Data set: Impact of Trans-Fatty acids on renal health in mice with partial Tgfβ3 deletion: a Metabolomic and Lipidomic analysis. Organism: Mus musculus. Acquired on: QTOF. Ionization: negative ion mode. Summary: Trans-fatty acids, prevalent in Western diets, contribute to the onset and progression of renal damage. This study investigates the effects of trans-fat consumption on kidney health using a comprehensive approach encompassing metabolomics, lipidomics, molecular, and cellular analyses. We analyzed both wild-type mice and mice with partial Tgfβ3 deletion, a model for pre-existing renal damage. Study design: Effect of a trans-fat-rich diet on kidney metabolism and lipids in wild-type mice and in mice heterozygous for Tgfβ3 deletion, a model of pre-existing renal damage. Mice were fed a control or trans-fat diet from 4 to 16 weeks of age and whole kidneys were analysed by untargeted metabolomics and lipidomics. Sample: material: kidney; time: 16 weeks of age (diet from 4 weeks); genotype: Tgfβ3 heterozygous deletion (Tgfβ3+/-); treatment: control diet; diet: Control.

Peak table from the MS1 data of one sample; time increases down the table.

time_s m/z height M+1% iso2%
1905 188.933 2.1e3 - -
1905 188.946 1.7e3 - -
1905 550.800 1.1e3 - -
1906 117.936 1.0e3 - -
1907 61.989 1.3e3 - -
1907 91.022 1.1e3 - -
1907 660.819 1.1e3 - -
1908 295.988 1.5e3 - -
1908 291.887 1.2e3 - -
1908 297.827 9.3e2 - -
1909 236.929 1.7e3 - -
1909 312.172 1.2e3 - -
1909 624.799 1.1e3 - -
1909 266.151 1.0e3 - -
1910 229.917 1.1e3 - -
1912 365.887 1.2e3 - -
1912 954.103 1.1e3 - -
1912 296.990 1.1e3 - -
1913 418.846 1.2e3 - -
1913 439.887 1.0e3 - -
1913 411.881 9.6e2 - -
1914 250.982 9.6e2 - -
1915 225.026 1.3e3 - -
1915 258.982 1.0e3 - -
1916 116.986 1.3e3 - -
1916 184.890 1.2e3 - -
1916 1049.934 1.1e3 - -
1916 136.894 1.1e3 - -
1917 233.930 9.4e2 - -
1919 219.951 1.6e3 - -
1919 474.191 9.6e2 - -
1921 1036.153 1.0e3 - -
1922 196.921 1.2e3 - -
1924 582.878 1.0e3 - -
1925 384.935 2.6e3 - -
1926 520.909 1.9e3 - -
1928 371.900 1.2e3 - -
1928 507.875 1.1e3 - -
1929 452.922 1.9e3 - -
1929 439.888 1.4e3 - -
1930 598.852 1.8e3 - -
1930 588.896 1.6e3 - -
1930 734.824 1.2e3 - -
1931 462.880 2.2e3 - -
1931 534.862 9.4e2 - -
1931 213.015 9.3e2 - -
1932 530.867 1.5e3 - -
1932 466.874 1.0e3 - -
1932 643.849 9.9e2 - -
1933 330.897 2.5e3 - -
1933 668.836 1.2e3 - -
1934 188.933 2.5e3 - -
1934 600.850 1.2e3 - -
1935 250.145 1.1e3 - -
1937 188.946 2.1e3 - -
1937 532.865 1.2e3 - -
1937 656.883 1.1e3 - -
1937 792.951 9.6e2 - -
1938 806.976 9.9e2 - -
1938 812.764 9.4e2 - -
1940 666.837 1.6e3 - -
1940 270.979 9.4e2 - -
1941 795.720 1.3e3 - -
1941 604.791 9.6e2 - -
1942 544.819 2.2e3 - -
1942 610.808 1.7e3 - -
1943 398.886 2.5e3 - -
1943 148.940 1.7e3 - -
1943 362.943 1.6e3 - -
1943 88.945 1.4e3 - -
1944 746.781 1.4e3 - -
1944 136.894 1.1e3 - -
1945 141.936 1.3e3 - -
1945 758.737 1.0e3 - -
1946 393.894 1.4e3 - -
1946 353.925 9.7e2 - -
1947 680.793 1.6e3 - -
1947 612.806 1.5e3 - -
1947 132.935 1.2e3 - -
1947 410.841 1.1e3 - -
1948 473.839 1.1e3 - -
1948 480.825 1.0e3 - -
1948 814.766 9.9e2 - -
1948 826.724 9.8e2 - -
1948 604.797 9.5e2 - -
1949 260.916 2.8e3 - -
1949 464.878 1.7e3 - -
1949 546.816 1.4e3 - -
1949 748.779 1.1e3 - -
1949 614.803 1.1e3 - -
1950 678.794 1.7e3 - -
1950 692.750 1.3e3 - -
1950 214.913 1.2e3 - -
1950 206.874 1.1e3 - -
1951 106.927 1.9e3 - -
1951 478.828 1.6e3 - -
1951 328.876 1.0e3 - -
1951 538.807 9.5e2 - -
1952 476.832 2.8e3 - -
1952 608.805 1.5e3 - -
1952 624.763 1.3e3 - -
1952 460.984 1.2e3 - -
1952 140.996 1.2e3 - -
1952 690.752 1.1e3 - -
1952 224.996 1.1e3 - -
1952 760.737 9.3e2 - -
1953 262.912 1.4e3 - -
1953 622.766 1.3e3 - -
1953 756.738 1.1e3 - -
1954 324.883 3.4e3 - -
1954 408.844 1.6e3 - -
1954 744.781 1.2e3 - -
1955 474.834 3.4e3 27 -
1955 304.983 1.7e3 - -
1955 272.866 1.5e3 - -
1955 974.934 1.1e3 - -
1955 470.829 9.5e2 - -
1956 188.941 3.0e3 - -
1956 326.878 1.8e3 - -
1956 334.867 1.6e3 - -
1956 337.863 1.6e3 - -
1956 1036.992 1.6e3 - -
1956 620.770 1.4e3 - -
1956 339.863 1.3e3 - -
1956 485.859 1.3e3 - -
1956 672.779 1.2e3 - -
1956 604.792 1.1e3 - -
1956 162.983 9.8e2 - -
1956 294.875 9.7e2 - -
1957 1023.976 2.2e3 - -
1957 404.847 1.6e3 - -
1957 350.906 1.4e3 - -
1957 274.992 1.1e3 - -
1957 353.899 1.1e3 - -
1957 1075.615 1.0e3 - -
1957 688.754 1.0e3 - -
1957 104.996 9.5e2 - -
1958 349.904 3.4e3 - -
1958 472.833 3.3e3 - -
1958 335.862 2.8e3 - -
1958 540.820 2.1e3 - -
1958 481.855 2.0e3 - -
1958 512.872 1.8e3 - -
1958 483.855 1.7e3 - -
1958 676.793 1.5e3 - -
1958 610.975 1.4e3 - -
1958 56.944 1.2e3 - -
1958 374.987 1.1e3 - -
1958 662.820 1.1e3 - -
1958 514.879 1.1e3 - -
1958 618.777 1.1e3 - -
1958 485.854 1.0e3 - -
1958 553.872 9.9e2 - -
1958 347.909 9.4e2 - -
1959 363.883 1.5e3 - -
1959 528.851 1.3e3 - -
1959 594.837 1.1e3 - -
1960 154.991 1.7e3 - -
1960 742.953 1.6e3 - -
1960 171.947 1.5e3 - -
1960 792.950 1.3e3 - -
1960 474.980 1.0e3 - -
1961 333.077 3.0e3 - -
1961 135.045 2.4e3 - -
1961 662.963 1.6e3 - -
1961 254.986 1.6e3 - -
1961 510.980 1.5e3 - -
1961 137.024 1.4e3 - -
1961 560.978 1.3e3 - -
1961 354.980 1.2e3 - -
1961 423.124 1.2e3 - -
1961 56.964 1.1e3 - -
1961 524.976 1.1e3 - -
1961 213.015 1.1e3 - -
1961 624.967 9.5e2 - -
1961 557.869 9.4e2 - -
1962 348.096 1.9e3 - -
1962 227.071 1.8e3 - -
1962 143.942 1.4e3 - -
1962 174.998 1.3e3 - -
1962 255.066 1.2e3 - -
1962 358.987 1.2e3 - -
1962 303.913 1.2e3 - -
1962 467.039 1.2e3 - -
1962 576.973 1.1e3 - -
1962 184.888 1.0e3 - -
1962 392.895 9.3e2 - -
1963 390.005 3.4e3 - -
1963 456.861 2.7e3 - -
1963 403.983 2.0e3 - -
1963 466.826 1.8e3 - -
1963 602.792 1.3e3 - -
1963 605.158 1.3e3 - -
1963 670.779 1.3e3 - -
1963 526.975 1.1e3 - -
1963 267.935 1.1e3 - -
1963 586.818 1.1e3 - -
1963 536.809 1.0e3 - -
1963 644.839 9.3e2 - -
1964 319.889 3.3e3 - -
1964 166.994 2.8e3 - -
1964 164.929 2.7e3 - -
1964 388.874 2.5e3 - -
1964 253.919 2.4e3 - -
1964 163.925 2.1e3 - -
1964 116.986 2.0e3 - -
1964 290.934 2.0e3 - -
1964 276.895 1.9e3 - -
1964 372.900 1.8e3 - -
1964 440.886 1.8e3 - -
1964 178.951 1.8e3 - -
1964 165.937 1.7e3 - -
1964 126.936 1.7e3 - -
1964 86.976 1.7e3 - -
1964 170.988 1.7e3 - -
1964 524.850 1.6e3 - -
1964 254.921 1.5e3 - -
1964 289.936 1.5e3 - -
1964 508.873 1.4e3 - -
1964 424.984 1.4e3 - -
1964 123.005 1.4e3 - -
1964 256.894 1.2e3 - -
1964 592.838 1.2e3 - -
1964 468.825 1.2e3 - -
1964 654.804 1.1e3 - -
1964 270.981 1.1e3 - -
1964 534.806 1.1e3 - -
1964 318.891 1.0e3 - -
1964 452.846 9.8e2 - -
1964 576.862 9.3e2 - -
1965 206.973 3.1e3 - -
1965 136.863 2.7e3 - -
1965 437.815 1.7e3 - -
1965 199.899 1.4e3 - -
1965 98.938 1.3e3 - -
1965 480.814 1.2e3 - -
1965 538.022 1.1e3 - -
1966 173.871 2.5e3 - -
1966 144.992 2.3e3 - -
1966 524.041 2.0e3 - -
1966 393.114 1.7e3 - -
1966 514.013 1.7e3 - -
1966 170.871 1.5e3 - -
1966 378.981 1.4e3 - -
1966 165.979 1.3e3 - -
1966 494.030 1.2e3 - -
1966 662.089 1.1e3 - -
1966 366.905 1.1e3 - -
1966 148.948 1.1e3 - -
1966 468.832 1.0e3 - -
1967 456.008 2.8e3 - -
1967 129.880 2.5e3 - -
1967 469.987 2.0e3 - -
1967 480.016 1.9e3 - -
1967 294.986 1.6e3 - -
1967 213.916 1.3e3 - -
1967 393.171 1.2e3 - -
1967 303.861 1.1e3 - -
1967 229.917 1.1e3 - -
1967 150.962 1.0e3 - -
1967 116.897 9.8e2 - -
1968 218.868 3.3e3 - -
1968 160.842 2.5e3 - -
1968 129.975 1.8e3 - -
1968 458.002 1.8e3 - -
1968 264.965 1.6e3 - -
1968 220.983 1.6e3 - -
1968 375.843 1.5e3 - -
1968 416.847 1.4e3 - -
1968 482.814 1.1e3 - -
1968 353.201 1.0e3 - -
1968 248.937 1.0e3 - -
1968 215.867 9.5e2 - -
1969 128.878 3.3e3 - -
1969 262.859 2.7e3 - -
1969 162.982 2.5e3 - -
1969 162.839 2.5e3 - -
1969 309.963 2.4e3 - -
1969 373.953 2.4e3 - -
1969 191.947 2.3e3 - -
1969 174.878 2.3e3 - -
1969 406.853 1.9e3 - -
1969 172.991 1.5e3 - -
1969 130.888 1.5e3 - -
1969 254.931 1.3e3 - -
1969 305.863 1.3e3 - -
1969 118.944 1.3e3 - -
1969 181.992 1.2e3 - -
1969 375.950 1.1e3 - -
1969 293.986 1.1e3 - -
1969 119.930 1.1e3 - -
1969 831.949 1.1e3 - -
1969 328.955 1.0e3 - -
1969 532.019 9.6e2 - -
1970 420.841 3.2e3 - -
1970 443.830 1.8e3 - -
1970 344.980 1.5e3 - -
1970 225.897 1.3e3 - -
1970 924.937 1.1e3 - -
1970 367.904 1.1e3 - -
1970 392.887 9.5e2 - -
1971 223.028 3.0e3 - -
1971 394.975 2.6e3 - -
1971 244.985 2.3e3 - -
1971 338.985 1.5e3 - -
1971 452.922 1.4e3 - -
1971 850.951 1.3e3 - -
1971 762.955 1.2e3 - -
1971 462.978 1.1e3 - -
1971 950.944 1.1e3 - -
1971 812.952 1.1e3 - -
1971 248.884 1.1e3 - -
1971 137.900 1.1e3 - -
1971 488.828 1.0e3 - -
1972 61.989 1.4e3 - -
1972 94.995 1.0e3 - -
1972 610.975 1.0e3 - -
1972 439.888 1.0e3 - -
1972 233.937 9.7e2 - -
1973 845.948 2.5e3 - -
1973 562.970 1.6e3 - -
1973 612.966 1.6e3 - -
1973 512.974 1.4e3 - -
1973 598.852 1.4e3 - -
1973 143.938 1.3e3 - -
1973 588.895 1.3e3 - -
1973 393.979 1.2e3 - -
1973 428.977 1.1e3 - -
1974 520.909 1.6e3 - -
1974 626.969 1.4e3 - -
1974 666.835 1.2e3 - -
1974 466.873 1.1e3 - -
1974 422.971 1.1e3 - -
1974 660.973 1.0e3 - -
1974 412.978 9.4e2 - -
1975 208.984 1.8e3 - -
1975 154.991 1.4e3 - -
1975 736.823 9.5e2 - -
1975 744.774 9.3e2 - -
1976 592.963 2.9e3 - -
1976 398.887 2.2e3 - -
1976 600.969 2.0e3 - -
1976 726.963 1.5e3 - -
1977 676.966 1.6e3 - -
1977 712.960 1.4e3 - -
1977 746.779 1.2e3 - -
1977 480.825 1.0e3 - -
1977 806.968 1.0e3 - -
1977 682.789 9.6e2 - -
1977 89.925 9.5e2 - -
1978 642.960 2.3e3 - -
1978 724.953 1.2e3 - -
1978 143.948 1.2e3 - -
1978 926.948 9.5e2 - -
1979 781.953 1.4e3 - -
1979 1094.928 1.1e3 - -
1979 424.984 9.4e2 - -
1980 148.940 1.6e3 - -
1980 678.793 1.5e3 - -
1980 464.878 1.4e3 - -
1980 532.865 1.4e3 - -
1981 194.924 3.4e3 - -
1981 692.749 1.3e3 - -
1981 132.923 9.9e2 - -
1982 542.821 2.5e3 - -
1982 612.806 1.7e3 - -
1982 610.806 1.6e3 - -
1982 339.866 1.5e3 - -
1982 776.958 1.5e3 - -
1982 876.952 1.2e3 - -
1982 620.765 1.1e3 - -
1982 404.850 1.1e3 - -
1983 474.834 3.0e3 - -
1983 148.938 1.8e3 - -
1983 676.790 1.2e3 - -
1983 431.195 1.0e3 - -
1984 760.736 1.3e3 - -
1984 674.957 1.0e3 - -
1984 294.981 9.5e2 - -
1985 492.908 1.4e3 - -
1986 136.894 1.8e3 - -
1987 138.891 1.4e3 - -
1987 694.747 1.0e3 - -
1987 503.844 9.4e2 - -
1988 680.792 1.6e3 - -
1988 642.898 1.5e3 - -
1988 257.919 1.4e3 - -
1988 105.931 1.0e3 - -
1988 892.944 9.9e2 - -
1988 86.939 9.7e2 - -
1989 476.832 2.8e3 26 -
1989 546.817 1.8e3 - -
1989 458.862 1.5e3 - -
1989 446.905 1.5e3 - -
1989 262.912 1.4e3 - -
1989 538.806 1.1e3 - -
1989 103.937 1.1e3 - -
1989 626.759 1.0e3 - -
1990 106.927 2.2e3 - -
1990 795.719 2.2e3 - -
